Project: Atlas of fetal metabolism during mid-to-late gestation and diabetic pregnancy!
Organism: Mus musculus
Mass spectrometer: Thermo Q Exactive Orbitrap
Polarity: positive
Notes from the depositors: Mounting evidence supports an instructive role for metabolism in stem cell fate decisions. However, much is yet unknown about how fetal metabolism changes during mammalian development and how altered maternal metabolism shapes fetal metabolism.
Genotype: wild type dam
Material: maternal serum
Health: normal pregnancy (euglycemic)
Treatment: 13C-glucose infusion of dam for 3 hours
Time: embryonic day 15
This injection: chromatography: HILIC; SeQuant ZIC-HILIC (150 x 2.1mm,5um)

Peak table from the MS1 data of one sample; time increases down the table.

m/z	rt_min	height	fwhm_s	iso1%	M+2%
167.154	0.18	2.8e4	34	-	-
212.130	0.24	2.9e4	17	-	-
408.367	0.52	4.2e3	30	-	-
127.112	0.52	4.2e3	27	-	-
353.205	0.58	6.9e3	61	-	-
332.278	0.58	4.9e3	44	-	-
140.070	0.58	4.3e3	51	-	-
283.102	0.63	5.0e3	27	-	-
538.010	0.63	5.0e3	58	-	-
410.182	0.63	4.6e3	41	-	-
435.038	0.63	4.2e3	27	-	-
212.179	0.69	4.2e4	27	-	-
239.148	0.69	4.8e3	58	-	-
143.070	0.69	4.5e3	41	-	-
111.080	0.69	3.9e3	41	-	-
227.163	0.75	5.6e3	51	-	-
118.120	0.81	6.9e3	58	-	-
234.115	0.81	5.0e3	48	-	-
468.387	0.81	3.9e3	27	-	-
234.064	0.86	4.9e3	34	-	-
171.089	0.92	1.1e4	28	-	-
118.072	0.92	6.2e3	41	-	-
173.128	0.92	5.9e3	55	-	-
137.025	0.92	5.2e3	24	-	-
186.106	0.92	5.0e3	58	-	-
645.124	0.92	4.7e3	65	-	-
198.097	0.92	4.4e3	24	-	-
150.076	0.92	4.3e3	24	-	-
231.050	0.92	3.8e3	28	-	-
295.972	0.98	4.8e3	20	-	-
244.226	0.98	4.7e3	51	-	-
179.106	0.98	4.2e3	38	-	-
201.148	0.98	4.1e3	31	-	-
315.157	1.03	7.3e4	65	-	-
212.175	1.03	5.8e4	58	-	-
212.128	1.03	5.6e4	61	-	-
339.620	1.03	6.6e3	61	-	-
171.120	1.03	6.6e3	31	-	-
423.247	1.03	5.3e3	24	-	-
424.184	1.03	4.6e3	34	-	-
131.106	1.03	4.2e3	27	-	-
405.198	1.09	1.1e4	68	-	-
233.981	1.09	5.9e3	44	-	-
175.118	1.09	5.7e3	55	-	-
388.341	1.09	5.2e3	17	-	-
278.083	1.09	5.1e3	44	-	-
238.154	1.09	4.9e3	58	-	-
460.033	1.09	4.7e3	34	-	-
190.143	1.09	4.6e3	31	-	-
212.178	1.15	4.4e4	10	-	-
212.015	1.15	3.3e4	48	-	-
204.159	1.15	5.4e3	58	-	-
243.137	1.20	5.1e3	34	-	-
399.211	1.20	4.7e3	61	-	-
251.127	1.20	4.1e3	17	-	-
72.814	1.41	2.3e5	17	-	-
92.844	1.51	2.3e5	11	-	-
299.441	1.55	3.2e5	48	-	-
118.065	1.60	3.0e5	33	-	-
163.148	1.60	2.7e5	25	-	-
557.503	1.69	3.2e5	20	-	-
171.101	1.69	3.1e5	28	-	-
242.211	1.69	2.9e5	17	-	-
502.291	1.74	3.2e5	14	-	-
224.200	1.74	3.0e5	34	-	-
105.070	1.74	2.8e5	17	-	-
256.306	1.83	2.7e5	25	-	-
224.164	1.83	2.6e5	20	-	-
188.164	1.88	2.8e5	11	-	-
278.185	1.88	2.6e5	20	-	-
293.691	1.92	3.2e5	17	-	-
874.781	1.92	2.0e5	65	-	-
140.106	1.92	1.7e5	26	-	-
216.159	1.97	2.7e5	20	-	-
186.112	1.97	2.1e5	40	-	-
256.218	2.02	1.8e5	32	-	-
283.215	2.02	1.7e5	15	-	-
139.111	2.06	2.0e5	17	-	-
247.230	2.06	1.5e5	20	-	-
137.081	2.06	9.4e4	45	-	-
585.531	2.11	2.8e5	50	-	-
192.179	2.11	2.4e5	18	-	-
328.339	2.11	1.8e5	33	-	-
280.297	2.16	1.7e5	21	-	-
872.767	2.16	1.6e5	42	-	-
518.320	2.16	1.3e5	33	-	-
282.364	2.16	9.8e4	21	-	-
222.052	2.21	2.3e5	30	-	-
156.101	2.21	2.2e5	60	-	-
144.102	2.26	1.3e5	42	-	-
311.304	2.26	1.0e5	70	-	-
149.117	2.26	9.3e4	137	-	-
271.177	2.26	8.5e4	15	-	-
461.336	2.26	7.9e4	46	-	-
439.352	2.26	7.4e4	39	-	-
318.190	2.26	7.3e4	39	-	-
173.128	2.31	1.8e5	36	-	-
218.174	2.31	1.5e5	36	-	-
400.243	2.31	1.2e5	128	-	-
116.071	2.31	1.1e5	64	-	-
256.155	2.31	1.0e5	39	-	-
183.112	2.31	1.0e5	27	-	-
184.060	2.31	8.4e4	24	-	-
162.058	2.36	3.0e5	46	-	-
367.331	2.36	1.2e5	18	-	-
171.120	2.36	1.1e5	43	-	-
100.076	2.41	2.4e5	45	-	-
86.060	2.41	1.5e5	40	-	-
875.785	2.41	1.3e5	45	-	-
195.084	2.41	1.3e5	42	-	-
192.146	2.41	1.2e5	24	-	-
590.358	2.41	1.1e5	61	-	-
179.063	2.41	9.7e4	12	-	-
320.234	2.41	9.3e4	28	-	-
197.093	2.41	8.2e4	30	-	-
124.097	2.46	1.3e5	28	-	-
248.110	2.46	1.2e5	40	-	-
132.102	2.46	8.9e4	52	-	-
299.248	2.46	8.5e4	34	-	-
420.317	2.46	7.1e4	434	-	-
546.352	2.46	6.9e4	24	-	-
174.055	2.46	6.5e4	27	-	-
192.228	2.51	2.8e5	12	-	-
280.318	2.56	1.4e5	18	-	-
251.048	2.56	1.3e5	42	-	-
123.019	2.56	1.1e5	28	-	-
154.049	2.56	1.0e5	37	-	-
159.112	2.56	8.4e4	65	-	-
423.181	2.56	5.1e4	81	-	-
154.097	2.56	5.0e4	31	-	-
160.096	2.61	2.5e5	77	-	-
150.058	2.61	2.0e5	37	-	-
130.086	2.61	1.9e5	37	-	-
123.069	2.61	1.2e5	28	-	-
231.133	2.61	1.1e5	52	-	-
429.313	2.61	1.1e5	46	-	-
190.049	2.61	1.1e5	52	-	-
246.169	2.66	3.0e5	52	-	-
176.037	2.66	1.6e5	62	-	-
162.112	2.66	1.5e5	49	-	-
176.128	2.66	1.5e5	37	-	-
194.117	2.66	1.1e5	295	-	-
309.325	2.66	1.1e5	46	-	-
189.131	2.66	1.0e5	61	-	-
248.169	2.66	6.2e4	110	-	-
877.799	2.66	5.2e4	43	-	-
123.048	2.66	5.1e4	18	-	-
280.283	2.66	4.9e4	28	-	-
190.107	2.71	3.1e5	155	-	-
188.091	2.71	1.8e5	58	-	-
434.336	2.71	1.1e5	25	-	-
234.133	2.71	8.4e4	80	-	-
262.023	2.71	7.7e4	31	-	-
123.071	2.71	7.3e4	37	-	-
105.034	2.71	4.4e4	25	-	-
271.074	2.77	2.3e5	40	14	-
148.133	2.77	2.0e5	40	-	-
206.084	2.77	1.5e5	28	-	-
425.336	2.77	4.9e4	34	-	-
190.086	2.82	1.4e5	56	-	-
380.086	2.82	8.0e4	37	-	-
204.068	2.82	7.5e4	68	-	-
279.133	2.82	3.3e4	37	-	-
756.551	2.82	3.2e4	25	-	-
144.065	2.87	2.4e5	65	-	-
286.102	2.87	1.4e5	43	-	-
283.411	2.87	9.0e4	18	-	-
109.032	2.87	7.4e4	22	-	-
280.391	2.87	7.1e4	18	-	-
130.065	2.87	5.4e4	49	-	-
170.081	2.87	3.9e4	50	-	-
191.110	2.87	3.6e4	107	-	-
150.055	2.87	3.3e4	31	-	-
118.123	2.92	4.7e4	34	-	-
195.076	2.92	3.4e4	22	-	-
167.106	2.92	3.1e4	43	-	-
142.086	2.97	1.8e5	46	-	-
168.065	2.97	1.5e5	31	-	-
168.101	2.97	6.9e4	40	-	-
154.061	2.97	5.2e4	40	-	-
900.796	2.97	3.2e4	40	-	-
208.063	2.97	3.0e4	60	-	-
122.027	2.97	2.9e4	22	-	-
281.295	3.02	1.2e5	47	-	-
283.405	3.02	1.1e5	21	-	-
280.384	3.02	9.0e4	21	-	-
212.103	3.02	9.0e4	34	-	-
314.323	3.02	6.9e4	58	-	-
113.071	3.02	4.8e4	25	-	-
219.018	3.02	4.1e4	37	-	-
299.440	3.02	3.7e4	15	-	-
896.766	3.02	3.2e4	28	-	-
146.980	3.02	2.9e4	104	-	-
283.103	3.08	1.7e5	34	-	-
282.340	3.08	1.6e5	12	-	-
169.060	3.08	1.5e5	47	-	-
151.061	3.08	9.3e4	40	-	-
245.149	3.08	8.4e4	91	-	-
261.120	3.08	4.9e4	43	-	-
240.101	3.08	4.6e4	34	-	-
